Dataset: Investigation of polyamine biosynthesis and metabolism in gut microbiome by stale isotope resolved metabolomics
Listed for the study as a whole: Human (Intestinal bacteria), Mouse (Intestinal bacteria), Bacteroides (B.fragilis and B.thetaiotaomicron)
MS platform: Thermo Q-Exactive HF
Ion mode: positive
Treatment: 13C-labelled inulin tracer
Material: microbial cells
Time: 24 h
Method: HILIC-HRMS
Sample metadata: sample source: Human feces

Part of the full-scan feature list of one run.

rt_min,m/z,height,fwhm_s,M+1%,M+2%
6.69,217.154,2.4e5,14,-,-
6.69,136.106,2.4e5,14,-,-
6.70,73.065,2.0e6,5,-,-
6.70,160.097,5.2e5,16,-,-
6.70,119.107,1.4e5,4,-,-
6.71,73.065,2.1e6,2,-,-
6.71,133.086,1.5e6,4,6,-
6.71,152.074,1.0e6,8,-,-
6.71,104.071,9.9e5,10,5,-
6.71,88.076,7.1e5,27,-,-
6.71,88.113,6.2e5,7,-,-
6.71,127.123,4.1e5,10,10,-
6.71,84.045,4.1e5,16,-,-
6.71,84.081,3.7e5,15,-,-
6.71,116.067,3.5e5,4,-,-
6.71,163.053,1.8e5,24,-,-
6.71,117.068,1.7e5,3,-,-
6.71,129.130,1.4e5,9,-,-
6.73,70.066,2.1e6,5,-,-
6.73,131.090,7.7e5,15,-,-
6.73,193.118,1.8e5,9,-,-
6.73,128.071,1.7e5,16,-,-
6.73,136.062,1.4e5,4,-,-
6.75,425.162,3.0e5,19,-,-
6.76,116.067,3.6e5,7,-,-
6.76,132.056,1.3e5,3,-,-
6.78,72.081,4.0e5,3,-,-
6.79,116.037,1.9e5,7,-,-
6.80,80.050,1.6e6,1,-,-
6.81,116.067,5.2e5,2,-,-
6.84,174.038,2.1e5,12,-,-
6.84,347.228,5.0e5,19,-,-
6.85,72.081,3.5e5,3,-,-
6.85,133.086,1.2e6,7,-,-
6.85,71.069,3.1e5,7,-,-
6.85,153.054,1.4e5,9,-,-
6.86,130.050,1.3e6,4,-,-
6.86,267.120,7.3e5,10,13,-
6.86,167.075,1.3e5,8,-,-
6.87,80.050,1.8e6,1,-,-
